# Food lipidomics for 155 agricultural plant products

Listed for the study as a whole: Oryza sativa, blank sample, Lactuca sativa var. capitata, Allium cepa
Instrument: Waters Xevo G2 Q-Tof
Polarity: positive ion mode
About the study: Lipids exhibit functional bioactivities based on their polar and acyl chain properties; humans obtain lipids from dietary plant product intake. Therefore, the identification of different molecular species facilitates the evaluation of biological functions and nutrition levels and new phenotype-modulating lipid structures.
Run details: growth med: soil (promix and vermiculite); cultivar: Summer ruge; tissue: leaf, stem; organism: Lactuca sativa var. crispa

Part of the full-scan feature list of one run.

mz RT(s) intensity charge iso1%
429.383 474 5.9e2 - -
806.537 474 3.9e2 - -
808.556 474 3.7e2 - -
1001.853 474 3.7e2 - -
908.769 474 3.4e2 1 68
1022.904 475 8.2e2 - -
873.584 475 5.4e2 - -
956.824 476 9.5e2 - -
891.677 476 8.6e2 - -
1136.937 476 7.3e2 - -
695.472 476 6.3e2 - -
691.521 476 5.8e2 1 49
1012.852 477 1.4e3 1 74
873.792 477 9.3e2 - -
713.491 477 8.1e2 - -
874.771 477 6.5e2 - -
987.655 477 4.4e2 - -
513.421 477 4.3e2 - -
1026.869 478 1.1e3 - -
940.781 478 1.0e3 - -
952.789 478 6.6e2 - -
1038.879 478 6.3e2 - -
149.930 478 5.7e2 - -
984.829 478 5.7e2 - -
832.728 478 5.7e2 - -
780.560 478 4.8e2 - -
941.820 478 4.0e2 - -
985.644 478 3.6e2 - -
910.781 479 1.1e3 - -
917.695 479 1.1e3 - -
782.568 479 8.9e2 - -
970.812 479 8.3e2 - -
897.658 479 5.4e2 1 47
599.497 479 4.5e2 - -
397.385 479 4.3e2 - -
1014.873 479 3.5e2 - -
918.699 480 1.1e3 - -
830.709 480 1.1e3 - -
1027.886 480 5.7e2 - -
949.772 480 5.7e2 1 83
149.025 480 5.4e2 - -
794.740 480 5.2e2 - -
860.761 480 4.4e2 - -
786.611 480 4.1e2 - -
710.472 480 3.9e2 - -
910.792 481 1.3e3 - -
829.710 481 9.4e2 - -
859.768 481 7.7e2 - -
895.565 481 3.2e2 - -
898.557 482 4.4e2 - -
783.735 482 4.2e2 - -
634.647 482 4.0e2 - -
783.725 482 5.0e2 - -
784.568 482 4.5e2 - -
667.663 482 4.4e2 - -
900.799 482 3.4e2 - -
391.279 483 1.2e3 - -
686.646 483 5.3e2 - -
1130.316 483 3.8e2 1 105
1128.309 483 3.5e2 - -
781.666 483 7.5e2 - -
588.587 483 7.3e2 - -
822.737 483 6.2e2 - -
1036.903 483 4.9e2 - -
897.557 483 3.4e2 - -
749.613 484 7.1e2 - -
756.548 484 6.6e2 1 51
695.454 484 5.6e2 - -
774.701 484 4.6e2 - -
887.570 484 3.9e2 - -
700.650 484 1.4e3 1 32
391.285 484 1.3e3 - -
780.669 484 6.2e2 - -
956.839 484 5.5e2 - -
907.525 484 3.3e2 - -
712.502 484 9.7e2 - -
338.345 484 5.8e2 - -
751.630 484 5.5e2 - -
575.505 484 5.1e2 - -
808.525 484 4.1e2 - -
1008.817 484 3.8e2 - -
862.770 484 3.7e2 - -
606.607 484 3.5e2 - -
660.593 484 3.4e2 - -
821.738 485 1.4e3 - -
808.747 485 1.0e3 - -
1036.848 485 6.5e2 - -
830.696 485 4.8e2 - -
861.755 485 4.6e2 - -
892.535 485 4.1e2 - -
754.728 485 4.0e2 - -
713.482 485 3.7e2 - -
991.823 485 3.3e2 - -
782.719 485 1.2e3 - -
784.560 485 5.5e2 - -
538.453 485 4.9e2 - -
759.577 485 4.5e2 - -
963.826 485 4.2e2 - -
964.844 485 3.9e2 1 85
709.672 485 3.6e2 - -
829.705 485 7.5e2 - -
149.021 485 5.0e2 - -
796.721 485 4.8e2 - -
717.434 485 4.5e2 - -
673.486 485 3.3e2 - -
592.600 485 3.3e2 - -
923.797 486 1.5e3 - -
894.541 486 5.4e2 - -
592.608 486 4.7e2 - -
708.654 486 3.8e2 - -
750.627 486 1.1e3 - -
873.569 486 5.4e2 - -
809.535 486 4.3e2 - -
823.745 486 3.7e2 - -
608.618 486 3.3e2 - -
684.672 486 3.3e2 - -
410.391 486 5.4e2 - -
1037.873 486 4.8e2 - -
1240.981 486 4.6e2 - -
334.269 486 4.4e2 - -
169.135 486 4.2e2 - -
659.606 486 1.3e3 - -
885.768 486 8.1e2 - -
429.371 486 8.0e2 1 41
957.820 486 6.5e2 - -
688.480 486 6.4e2 - -
780.557 486 6.2e2 - -
695.467 486 5.0e2 - -
871.714 486 3.8e2 - -
338.340 486 3.5e2 - -
129.102 486 3.2e2 - -
888.799 487 4.4e2 - -
1069.350 487 5.0e2 - -
183.150 487 4.0e2 - -
784.542 487 3.7e2 - -
749.621 487 1.1e3 - -
538.442 487 6.4e2 - -
710.456 487 3.7e2 - -
797.765 487 3.4e2 - -
890.556 487 3.4e2 - -
845.702 487 3.3e2 - -
850.785 487 3.3e2 - -
690.513 488 1.1e3 - -
409.380 488 1.1e3 - -
794.711 488 1.0e3 - -
893.541 488 7.3e2 - -
894.519 488 7.0e2 - -
604.609 488 4.0e2 - -
885.592 488 3.5e2 - -
870.705 488 3.4e2 - -
724.679 488 3.3e2 - -
809.731 488 1.5e3 - -
808.547 488 8.2e2 - -
995.856 488 3.8e2 - -
794.723 488 1.2e3 - -
884.764 488 8.4e2 - -
149.934 488 7.7e2 - -
773.530 488 7.2e2 - -
887.782 488 6.8e2 - -
808.560 488 5.5e2 1 44
691.506 488 5.1e2 1 34
772.703 488 4.9e2 - -
849.761 488 4.3e2 1 53
538.448 488 4.0e2 - -
883.581 488 3.7e2 1 64
774.523 488 3.5e2 - -
700.616 488 3.3e2 - -
696.658 488 3.1e2 - -
279.095 488 4.0e2 - -
910.765 488 3.4e2 - -
768.667 488 3.3e2 - -
910.792 489 7.5e2 1 40
695.458 489 4.6e2 - -
766.632 489 4.2e2 - -
887.583 489 3.4e2 - -
848.755 489 1.4e3 - -
890.045 489 6.6e2 - -
190.958 489 6.2e2 - -
1064.942 489 5.9e2 - -
896.796 489 5.9e2 - -
710.664 489 5.0e2 - -
697.468 489 3.8e2 - -
207.159 489 3.7e2 - -
279.156 489 3.2e2 - -
188.958 489 9.0e2 - -
771.520 489 8.8e2 - -
795.716 489 8.0e2 - -
766.658 489 6.6e2 - -
890.030 489 6.0e2 2 69
888.786 489 5.6e2 - -
780.522 489 3.7e2 - -
995.837 489 3.6e2 - -
994.870 489 3.5e2 - -
391.299 489 3.4e2 - -
684.655 489 1.1e3 1 29
893.544 489 8.6e2 - -
794.739 489 4.0e2 - -
575.502 489 4.0e2 - -
757.553 489 3.4e2 - -
873.604 489 3.3e2 - -
781.546 489 3.2e2 - -
708.667 490 6.7e2 - -
169.132 490 5.5e2 - -
410.383 490 5.2e2 - -
702.606 490 3.5e2 - -
809.552 490 3.1e2 - -
850.756 490 7.6e2 - -
563.539 490 5.4e2 - -
889.552 490 4.2e2 - -
956.823 490 4.2e2 - -
925.801 490 4.1e2 - -
872.574 491 1.5e3 - -
601.554 491 6.6e2 1 47
942.812 491 5.2e2 - -
149.021 491 3.8e2 - -
888.812 491 3.6e2 - -
583.628 491 1.0e3 - -
183.152 491 4.6e2 - -
988.855 492 9.6e2 1 74
893.712 492 9.4e2 - -
583.607 492 8.4e2 1 29
1003.865 492 4.2e2 - -
958.847 493 4.9e2 - -
891.050 493 3.3e2 - -
391.282 493 1.3e3 - -
873.630 493 8.0e2 - -
697.478 493 5.0e2 - -
169.136 493 4.9e2 - -
894.705 493 4.9e2 - -
565.589 494 1.4e3 1 57
942.818 494 9.4e2 1 84
716.507 494 5.9e2 - -
334.263 494 5.6e2 - -
928.803 494 5.3e2 - -
876.804 494 4.9e2 - -
767.651 494 4.3e2 - -
946.805 494 3.3e2 - -
690.504 494 1.4e3 - -
901.792 494 1.4e3 - -
409.382 494 1.4e3 - -
712.495 494 9.6e2 - -
682.707 494 8.2e2 - -
903.742 494 7.6e2 - -
782.578 494 5.4e2 - -
845.689 494 5.2e2 - -
691.695 494 4.8e2 - -
139.123 494 3.7e2 - -
537.433 495 9.7e2 - -
665.682 495 9.4e2 1 60
835.752 495 9.1e2 - -
834.743 495 7.4e2 - -
960.836 495 4.1e2 - -
704.637 496 6.8e2 1 63
904.731 496 6.1e2 - -
759.580 496 3.3e2 - -
912.792 496 3.2e2 - -
147.928 497 4.9e2 - -
764.721 498 1.3e3 - -
1231.852 498 7.3e2 - -
811.531 498 7.2e2 - -
188.959 498 6.3e2 - -
968.831 498 5.6e2 - -
992.835 498 5.6e2 - -
429.373 498 5.2e2 - -
725.692 499 6.1e2 - -
927.815 499 5.4e2 - -
785.557 499 4.6e2 - -
796.742 500 1.4e3 1 58
811.558 500 1.0e3 1 53
763.710 500 1.0e3 - -
688.488 500 9.1e2 - -
992.853 500 4.9e2 - -
685.651 500 5.7e2 - -
756.553 500 5.6e2 - -
1038.893 502 5.9e2 - -
149.029 502 4.9e2 - -
766.643 502 4.2e2 - -
590.595 502 8.6e2 - -
784.536 502 7.3e2 - -
782.550 502 4.4e2 - -
894.543 502 3.6e2 - -
535.433 502 3.2e2 - -
1064.903 502 3.2e2 1 40
712.487 502 9.6e2 - -
688.494 502 5.9e2 1 47
903.728 502 4.3e2 - -
904.745 502 3.9e2 - -
808.536 502 3.7e2 - -
279.164 502 3.2e2 - -
900.774 502 1.2e3 - -
608.621 502 7.1e2 - -
876.830 502 3.1e2 - -
758.572 503 7.5e2 1 58
966.835 503 6.1e2 - -
704.638 503 3.7e2 - -
695.455 503 7.2e2 - -
673.486 503 5.0e2 - -
999.805 503 3.9e2 - -
993.830 503 3.2e2 - -
864.783 503 5.8e2 - -
322.266 503 5.2e2 - -
809.569 503 3.7e2 - -
392.282 504 4.0e2 - -
778.524 504 4.0e2 - -
715.502 504 4.0e2 - -
537.436 504 1.1e3 1 28
973.841 504 7.4e2 - -
783.562 504 5.1e2 - -
719.458 504 3.4e2 - -
972.851 504 6.7e2 - -
886.799 504 5.9e2 - -
716.528 504 5.4e2 - -
822.774 505 1.3e3 - -
190.958 505 8.9e2 - -
1085.723 505 6.4e2 - -
978.823 505 6.3e2 - -
688.507 505 5.2e2 - -
912.791 505 5.1e2 - -
692.526 505 4.8e2 - -
864.810 505 3.1e2 - -
712.496 505 9.3e2 - -
766.657 505 5.0e2 - -
710.477 505 4.0e2 - -
747.612 505 3.4e2 - -
1035.876 505 1.5e3 - -
924.815 505 9.2e2 - -
1083.713 505 3.7e2 - -
836.750 505 3.5e2 - -
749.617 505 1.4e3 - -
1035.898 505 8.8e2 - -
972.835 505 8.2e2 - -
183.152 505 5.2e2 - -
851.781 505 5.1e2 - -
836.785 505 4.3e2 - -
1203.336 505 4.3e2 - -
864.793 505 3.8e2 - -
873.597 505 3.1e2 - -
1034.858 506 6.5e2 - -
715.512 506 5.5e2 - -
688.487 506 4.5e2 1 70
1110.951 506 3.1e2 - -
712.487 506 8.4e2 1 68
782.558 506 6.8e2 - -
575.496 506 6.5e2 - -
976.808 506 6.0e2 - -
893.525 506 5.6e2 - -
1021.858 506 3.8e2 - -
1037.885 506 8.2e2 - -
784.551 506 8.1e2 - -
750.612 506 5.0e2 - -
1038.872 506 4.4e2 - -
695.464 506 4.3e2 - -
928.840 506 3.5e2 - -
662.666 506 3.4e2 - -
925.616 506 3.1e2 - -
886.789 506 9.5e2 1 63
766.638 506 5.0e2 - -
996.859 507 1.4e3 - -
147.932 507 1.3e3 - -
835.765 507 6.1e2 - -
876.797 507 5.8e2 1 81
997.879 507 4.6e2 - -
834.769 507 4.3e2 - -
913.803 507 3.9e2 - -
912.783 507 3.8e2 - -
926.811 507 1.3e3 - -
170.130 507 9.0e2 - -
780.549 507 6.2e2 - -
872.571 507 1.4e3 - -
409.379 507 9.0e2 - -
774.698 507 8.6e2 1 27
410.380 507 5.1e2 - -
279.160 507 4.6e2 - -
1065.902 507 4.6e2 - -
870.704 507 4.6e2 - -
775.716 507 3.6e2 - -
758.562 508 6.7e2 - -
1036.907 508 6.3e2 - -
808.546 508 5.1e2 - -
785.547 508 4.8e2 - -
978.858 508 4.4e2 - -
972.855 508 4.0e2 - -
169.140 508 3.2e2 - -
853.717 508 7.2e2 - -
697.484 508 4.5e2 - -
862.779 508 3.6e2 1 81
889.793 508 1.4e3 - -
139.125 508 3.2e2 - -
714.510 509 1.3e3 - -
927.818 509 9.7e2 - -
893.542 509 6.9e2 1 67
409.384 509 6.8e2 - -
904.778 509 5.8e2 - -
996.848 509 5.0e2 - -
892.796 509 4.6e2 - -
780.560 509 7.7e2 - -
149.025 509 6.5e2 - -
891.830 509 6.0e2 - -
892.819 509 4.6e2 - -
919.831 509 3.6e2 - -
